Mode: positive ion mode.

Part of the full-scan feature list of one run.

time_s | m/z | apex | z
731 | 653.177 | 1.9e1 | -
731 | 276.618 | 1.7e1 | -
731 | 480.276 | 3.5e1 | -
732 | 619.242 | 4.6e1 | -
733 | 546.343 | 1.6e1 | -
733 | 433.205 | 5.6e1 | -
733 | 139.992 | 4.0e1 | -
733 | 261.212 | 2.7e1 | -
734 | 139.989 | 5.2e1 | -
735 | 433.209 | 7.3e1 | -
735 | 337.263 | 2.8e1 | -
735 | 240.092 | 1.6e1 | -
736 | 158.964 | 4.3e1 | -
736 | 415.204 | 6.7e1 | -
736 | 241.884 | 1.6e1 | -
737 | 158.005 | 2.5e1 | -
737 | 545.349 | 2.5e1 | -
738 | 433.215 | 5.1e1 | -
739 | 141.959 | 3.4e1 | -
740 | 139.990 | 5.2e1 | -
740 | 703.349 | 2.7e1 | -
741 | 335.245 | 6.1e1 | -
741 | 112.523 | 2.3e1 | -
741 | 140.993 | 2.7e1 | -
741 | 101.073 | 1.6e1 | -
742 | 110.023 | 2.8e1 | -
744 | 115.968 | 2.8e1 | -
744 | 128.955 | 2.4e1 | -
745 | 143.962 | 3.5e1 | -
745 | 182.966 | 2.7e1 | -
746 | 335.241 | 3.9e1 | -
746 | 158.006 | 3.2e1 | -
746 | 130.968 | 1.5e1 | -
747 | 184.984 | 3.6e1 | -
747 | 839.426 | 3.4e1 | 1
747 | 140.998 | 2.9e1 | -
750 | 355.265 | 2.5e1 | -
750 | 223.985 | 1.9e1 | -
750 | 337.258 | 2.7e1 | -
750 | 145.954 | 1.9e1 | -
